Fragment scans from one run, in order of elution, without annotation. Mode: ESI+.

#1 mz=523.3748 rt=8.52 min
523.3749:100
269.1517:34
270.1507:6
184.0720:2
149.0229:2
271.1560:2
147.9979:1
521.3988:1
465.3317:1
490.3750:1
505.4043:1

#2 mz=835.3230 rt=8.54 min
404.1629:100
454.1461:32
405.1671:23
455.1482:9
835.3242:7
184.0718:6
406.1635:6
456.1461:4

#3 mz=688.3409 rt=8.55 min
688.3447:100
537.3337:46
184.0725:16
538.3388:11
413.2629:6
404.1651:3
686.3760:3
539.3358:3
231.1787:3
536.3792:3
537.2316:2
686.3439:2
269.1519:2
301.1483:2
306.1615:2
382.1744:2
253.1465:2
124.9979:2
133.0835:2
301.1287:2
193.1328:1
199.0961:1

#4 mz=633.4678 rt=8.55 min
633.4689:100
404.1644:20
630.3528:7
631.3636:7
384.1971:6
405.1676:5
247.1677:5
264.2698:4
283.1730:3
385.2001:3
233.1904:3
453.1439:2
479.3576:2
171.0665:2
406.1648:2
413.2701:2
283.1380:2
334.0855:2
248.1739:1
480.3644:1
630.2120:1
481.2828:1

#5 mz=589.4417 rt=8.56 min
589.4406:100
325.2128:28
231.1717:21
437.3400:13
161.0947:12
382.1816:10
175.1107:7
219.1740:6
326.2163:6
213.0898:5
232.1777:5
438.3380:5
269.1466:3
171.0607:3
383.1889:2
188.0641:2
587.3315:2
199.0889:2
176.1168:1
215.0874:1
439.3448:1
220.1838:1

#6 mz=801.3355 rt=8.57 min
555.1738:100
184.0723:83
801.3365:77
413.2645:45
556.1761:33
557.1736:13
404.1631:8
414.2671:8
301.1375:5
185.0761:5

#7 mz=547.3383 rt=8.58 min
269.1497:100
545.4171:32
270.1525:16
547.3391:3

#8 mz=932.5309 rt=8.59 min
932.5325:100
781.5217:15
782.5289:7
269.1544:3
783.5337:2
929.5936:1
543.3712:1
184.0741:1
514.2877:1
613.4779:1
538.3912:1
413.2580:1
796.5319:1
441.3019:1
547.3240:1
544.2795:1
539.3995:1
561.3339:1
930.6022:1
738.4724:1
737.4760:1
784.5396:1

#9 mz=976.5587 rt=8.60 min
976.5582:100
561.3569:14
825.5519:10
588.3455:9
826.5455:5
531.3446:3
589.3394:3
184.0723:3
562.3645:3
555.1675:2
827.5533:2
586.3394:2
584.3107:2
585.3206:2
561.2747:1
587.3339:1
587.3699:1
501.3366:1
441.2943:1
828.5580:1
555.3320:1
531.2734:1

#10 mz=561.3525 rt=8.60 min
501.3329:100
531.3433:63
502.3325:40
561.3546:20
532.3470:18
559.4341:8
533.3516:7
503.3401:6
559.3846:5
531.2300:5

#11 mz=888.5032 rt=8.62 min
888.5048:100
737.4946:19
738.4987:10
739.5029:3
184.0712:2
885.6083:2
737.3766:1
886.5770:1
404.1697:1
886.4706:1
886.5248:1
441.2931:1
469.3670:1
506.2408:1
413.2614:1
737.2992:1
740.5135:1
885.4066:1

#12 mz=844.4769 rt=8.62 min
844.4773:100
693.4678:28
694.4755:11
184.0725:9
695.4731:3
841.5419:1
841.5870:1
441.2967:1
413.2596:1
842.5379:1
663.5045:1
455.3130:1
146.9794:1
661.4871:1

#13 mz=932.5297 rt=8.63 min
932.5328:100
781.5212:17
782.5179:7
441.2931:5
511.4007:5
382.1873:4
517.4222:4
184.0696:4
514.2705:3
929.6395:3
442.2984:3
471.2346:2
269.1499:2
512.4092:2
516.2971:2
527.3010:2
796.5649:2
247.1621:2
930.6513:2
737.4865:2
413.2688:2
538.3854:2

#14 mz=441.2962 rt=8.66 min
441.2950:100
315.1532:50
424.3507:17
425.3641:10
171.0014:8
424.3117:6
189.0132:5
123.0796:4
384.3376:4
189.1022:3

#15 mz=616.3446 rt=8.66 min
465.3336:100
231.1732:33
466.3386:33
247.1686:20
161.0948:17
447.3242:16
353.2091:16
175.1117:9
219.1729:7
467.3411:5
448.3275:5
232.1755:5
248.1730:4
354.2135:3

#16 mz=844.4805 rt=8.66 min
844.4819:100
693.4642:29
184.0725:25
694.4771:12
441.2946:9
841.5548:6
842.5546:4
146.9824:4
442.2975:4
413.2682:4
455.3166:4
694.4020:3
663.5047:2
431.3531:2
382.1768:2
693.3388:2
422.3384:2
695.4760:2
842.4875:2
431.3332:2
193.1331:2
693.2511:2

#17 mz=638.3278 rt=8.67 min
638.3269:100
487.3160:34
488.3214:13
526.2062:2
404.1609:2
489.3279:2
264.2667:2
269.1427:1
635.4213:1
582.3447:1

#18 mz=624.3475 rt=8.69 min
624.3452:100
622.0297:84
473.3372:27
540.0039:15
622.3280:12
474.3396:9
477.9821:4
558.0129:4
455.9863:4
475.9916:3
413.9794:3
415.9797:3
351.9563:3
393.9648:3

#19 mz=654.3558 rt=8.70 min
622.3309:100
623.3342:40
654.3566:24
471.3221:17
652.3428:13
624.3339:12
472.3268:5

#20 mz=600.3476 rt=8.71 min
600.3472:100
449.3388:86
231.1744:59
582.3391:44
339.2289:39
404.1609:35
161.0941:23
450.3383:21
175.1114:21
451.3496:17
382.1821:14
583.3193:12
269.1523:12
325.2107:12
405.1658:12
233.1891:11
598.3300:10
470.2127:7
245.1867:6
232.1785:6
189.1272:5
471.2293:5

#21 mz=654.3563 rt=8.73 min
622.3299:100
623.3349:42
654.3562:22
471.3204:20
652.3415:14
624.3311:12
404.1620:7
472.3266:6

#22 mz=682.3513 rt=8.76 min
404.1631:100
405.1668:25
682.3513:24
652.3427:17
406.1610:8
653.3457:6

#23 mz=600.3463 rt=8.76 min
600.3453:100
404.1634:48
405.1662:11
449.3348:6
231.1721:3
406.1625:3
339.2343:2
582.3248:2
598.3210:2

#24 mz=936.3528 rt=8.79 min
936.3538:100
555.1742:67
556.1739:23
785.3425:11
557.1752:9
551.4120:9
786.3478:6
404.1701:6
787.3381:3
558.1802:2

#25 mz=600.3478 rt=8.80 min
600.3484:100
404.1628:63
231.1720:37
451.3551:13
405.1666:13
598.3276:10
449.3379:10
175.1149:9
339.2221:9
382.1765:8
161.0914:8
233.1869:8
597.4333:6
219.1746:6
598.4421:5
582.3326:4
393.2848:4
450.3157:3
133.0658:3
232.1798:3
287.2404:3
319.2632:3

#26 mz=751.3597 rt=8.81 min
582.3383:100
449.3394:53
583.3411:42
382.1825:21
450.3437:18
470.2147:14
231.1730:12
584.3398:12
184.0717:12
383.1844:5
471.2211:5
337.2177:5
488.2225:5
600.3519:5
376.0974:3

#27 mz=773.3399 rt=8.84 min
773.3414:100
622.3316:43
623.3356:18
624.3338:6
471.3223:4
184.0715:2
472.3255:2

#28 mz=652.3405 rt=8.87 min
652.3426:100
622.3324:96
320.0689:62
501.3315:34
623.3328:32
624.3256:14
391.1559:13
471.3320:12
502.3394:12
321.0685:12
502.3198:11
471.3083:9
540.1891:8
622.2332:8
649.4398:8
596.3563:8
510.2075:7
392.1728:6
322.0765:5
463.3461:5
404.1582:5
650.4596:5

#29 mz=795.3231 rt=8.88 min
471.3220:100
184.0728:56
382.1808:32
472.3232:30
231.1740:29
644.3127:17
622.3338:11
613.4808:11
383.1834:10
161.0966:9
737.4733:6
645.3150:6
642.3497:6
146.9790:5
232.1739:5
175.1101:4
623.3373:4
473.3242:3

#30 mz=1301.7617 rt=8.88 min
773.3404:100
774.3439:49
775.3411:20
776.3461:6

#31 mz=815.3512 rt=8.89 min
815.3521:100
483.0807:85
184.0717:38
785.3439:33
554.1641:32
484.0840:28
404.1656:20
786.3480:19
787.3552:17
485.0796:10
555.1725:10
146.9819:8
406.1780:7
788.3641:7
556.1650:6
785.2464:5
539.1458:5
405.1679:4
628.5372:3

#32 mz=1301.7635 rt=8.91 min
773.3409:100
774.3432:52
775.3459:21
776.3387:5

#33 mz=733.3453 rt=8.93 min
733.3456:100
184.0719:19
483.0828:13
404.1635:5
484.0814:3
485.0780:2
418.1808:2
730.4587:1
539.1447:1
730.3914:1
283.1700:1
731.3107:1
405.1697:1
345.1404:1
731.4363:1
269.1561:1
185.0762:1
730.5576:1
730.2900:1
584.4200:1
124.9988:1
731.5289:1

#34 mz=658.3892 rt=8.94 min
658.3901:100
269.1525:13
507.3723:9
449.3476:9
161.0941:8
404.1627:8
231.1784:7
656.3972:6
463.3635:6
159.1440:5
449.2234:5
233.1840:5
624.3260:5
655.3907:5
656.4899:5
623.3362:4
450.3187:4
257.1321:4
508.3837:4
451.3507:4
164.1111:4
599.3699:4

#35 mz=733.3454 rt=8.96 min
184.0721:100
733.3488:39
185.0748:9
584.4326:5
584.4122:5
404.1632:5
483.0806:5
231.1699:3
382.1822:3
731.5476:3

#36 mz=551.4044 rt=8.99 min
551.4031:100
269.1503:33
270.1414:3
142.9440:3
549.4540:2
235.1364:2
287.2296:2
436.2881:2

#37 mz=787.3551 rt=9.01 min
787.3558:100
184.0719:85
636.3476:45
637.3498:19
638.3504:6
185.0759:5
485.3405:5

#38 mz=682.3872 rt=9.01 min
622.3309:100
623.3337:43
404.1627:30
682.3872:19
471.3213:14
624.3319:12
405.1695:7
472.3274:5
535.4120:4

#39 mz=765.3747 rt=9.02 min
596.3544:100
463.3551:54
597.3561:43
184.0723:26
464.3591:20
382.1812:13
598.3528:13
396.1965:11
231.1731:10
470.2119:8
484.2297:8
623.4991:8
175.1112:6
161.0964:5
358.0858:4
383.1892:4
624.5063:4
526.2819:4
614.3668:4
337.2161:4
465.3566:3
233.1884:3

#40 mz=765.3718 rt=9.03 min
596.3531:100
463.3549:64
597.3568:42
184.0718:25
464.3583:23
623.5009:15
382.1803:14
598.3592:13
231.1744:12
396.1949:10
470.2137:9
484.2282:9
175.1118:7
161.0962:7
624.5109:7
245.1867:5
465.3584:4
351.2312:4
614.3683:4
358.0907:3
485.2352:3
512.2582:3

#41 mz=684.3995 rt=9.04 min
684.4035:100
404.1636:66
622.3254:63
623.3357:25
405.1664:19
682.3949:18
535.4123:16
624.3367:13
534.4308:9
533.3922:7
471.3183:7
536.3671:4
536.4020:4
534.3956:4
406.1723:4
405.1152:3
650.3639:3
622.1794:3
652.3810:3
625.3381:3
651.3555:3
404.0732:3

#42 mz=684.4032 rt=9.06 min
684.4037:100
404.1630:60
622.3314:19
405.1696:17
533.3931:10
623.3334:8
535.4086:6
682.3791:6
406.1592:4
471.3314:4
534.3919:3
405.1140:3
624.3238:2
233.1928:2
231.1781:2

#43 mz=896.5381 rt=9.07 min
828.5468:100
645.4791:71
769.4783:69
646.4955:53
146.9814:47
829.5556:46
770.4819:31
830.5622:21
623.4908:13
647.4867:10
829.4426:7
624.5212:6
645.3687:6
337.2736:6
828.3334:5
771.4621:5
184.0727:5
485.3442:5
769.3620:5
826.5363:5
596.3858:4
164.9921:4

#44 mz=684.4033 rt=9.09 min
684.4026:100
404.1628:75
622.3280:19
405.1624:14
533.3934:9
623.3323:7
682.3934:7
406.1567:5
534.3979:4
535.4041:4
624.3348:3
471.3145:3
231.1730:2
650.3483:2
213.1180:2

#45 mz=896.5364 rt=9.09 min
828.5529:100
645.4796:77
769.4784:72
829.5505:72
646.4904:45
146.9809:44
770.4808:31
830.5566:16
647.4946:15
623.5043:12
771.4839:9
624.5068:9
184.0714:8
645.3765:7
164.9933:5
771.4073:5
623.4438:5
678.3605:5
828.3564:4
828.2542:4
831.4857:4
624.4663:4

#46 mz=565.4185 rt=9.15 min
565.4158:100
283.1592:26
563.3917:22
563.3380:15
274.2161:8
284.1702:7
165.1570:7
269.1359:6
366.1867:5
245.2237:5
311.2515:5
434.2409:5
232.1787:4
522.2062:4
161.1076:4
234.1949:4
562.3949:4
161.0877:4

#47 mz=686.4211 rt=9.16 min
686.4200:100
535.4136:4
233.1885:3
404.1686:3
684.4080:2
536.4188:2
219.1749:1
405.1689:1

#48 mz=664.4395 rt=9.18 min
233.1891:100
311.2881:38
234.1917:26
121.0643:18
513.4241:14
312.2962:12
383.2944:12
401.3103:9
271.1726:9
231.1547:7
382.1898:6
231.1745:6
161.0940:6
175.1120:5
233.1318:5
245.1498:5
289.1818:5
384.2899:5
257.1939:5
147.0785:5
191.1508:4
177.1254:4

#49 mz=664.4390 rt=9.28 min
233.1899:100
513.4302:28
234.1878:26
311.2954:18
231.1769:17
401.2992:15
383.2958:15
121.0624:14
161.0924:12
271.1631:12
248.2132:12
147.0796:10
257.1504:9
514.4168:9
515.4449:8
175.1110:8
260.2102:8
245.1910:7
245.1309:7
514.3925:7
159.0775:7
399.2758:7

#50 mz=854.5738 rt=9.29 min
671.4994:100
184.0722:63
146.9799:44
795.4958:42
672.5031:42
796.5022:21
673.5068:12
797.4932:9
649.5029:8
795.3959:5
674.5219:5
650.5085:5
184.0256:5
796.4271:4
671.3234:4
669.4893:4
149.1196:4
248.2361:4
671.2264:4
513.2554:3
798.5267:3
104.0644:3

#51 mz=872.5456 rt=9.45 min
804.5476:100
621.4865:77
146.9827:66
745.4894:65
805.5593:30
622.4874:26
746.4809:21
805.5116:13
806.5640:13
599.5094:11
804.4261:11
313.2736:10
184.0704:10
623.5023:9
747.4391:7
747.4781:7
621.3262:6
745.3596:5
600.5099:5
314.2818:5
217.1138:5
164.9926:4

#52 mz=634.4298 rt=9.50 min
352.1733:100
634.4329:95
353.1741:16
352.0735:5
354.1700:5
281.0969:4
240.0360:3

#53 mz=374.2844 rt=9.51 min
374.2873:100
372.3712:5
162.0247:4

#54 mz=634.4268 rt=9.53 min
634.4246:100
352.1709:91
353.1776:28
264.2681:8
460.9353:8
281.0844:8
240.0391:7
353.1275:5
632.5397:5
616.3807:4
354.1668:4

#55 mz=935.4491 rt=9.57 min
935.4475:100
184.0706:19
785.4619:18
784.4503:17
786.4367:13
745.4680:12
784.4031:11
804.5261:10
621.4610:6
622.4921:5
804.5887:5

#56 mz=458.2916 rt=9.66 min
167.9936:100
458.2878:22
123.1180:17
109.0997:16
346.1682:11
168.9927:10
169.9910:10
248.0566:9
208.0244:8
137.1276:7
95.0764:7
95.0932:4
249.0591:3
347.1523:3

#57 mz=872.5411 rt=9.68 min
804.5527:100
621.4919:92
146.9799:62
745.4805:56
805.5612:50
622.4874:42
746.4874:25
806.5565:18
804.4506:13
599.5151:13
623.4880:12
621.3890:8
600.5069:8
489.2388:7
184.0736:7
313.2667:6
745.3301:6
747.4969:6
805.4327:5
804.3277:4
746.3932:4
441.2206:4

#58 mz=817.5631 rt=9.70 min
184.0723:100
804.5501:24
185.0755:14
805.5605:13
621.4921:12
146.9821:11
745.4738:9
645.4745:9
647.4914:8
806.5493:7
769.4926:6
771.4915:6
817.5538:6
746.4861:6
622.4948:5
633.4723:5
770.5021:4
646.5023:4
772.5064:4
382.1968:4
599.5020:3
186.0733:3

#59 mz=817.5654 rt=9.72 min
184.0726:100
804.5542:29
621.4850:13
745.4778:12
805.5616:12
771.4853:10
146.9786:9
185.0771:7
647.5070:7
746.4839:6
769.4744:6
622.4941:6
806.5556:5
772.5101:5
806.5180:5
645.4880:4
633.4984:4
745.4235:4
761.4664:4
808.5990:4
759.5075:3
772.4243:3

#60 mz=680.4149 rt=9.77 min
233.1877:100
234.1892:18
383.2903:17
513.4161:15
271.1783:13
402.3018:9
121.0629:8
289.1543:6
161.0908:6
245.1501:6
245.1821:6
234.1223:5
401.3050:5
215.1378:5
287.1532:4
279.2324:4
272.1741:4
231.1774:4
191.1395:4
235.2006:4
147.0782:3

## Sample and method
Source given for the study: animalia
MS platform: maXis
Preparation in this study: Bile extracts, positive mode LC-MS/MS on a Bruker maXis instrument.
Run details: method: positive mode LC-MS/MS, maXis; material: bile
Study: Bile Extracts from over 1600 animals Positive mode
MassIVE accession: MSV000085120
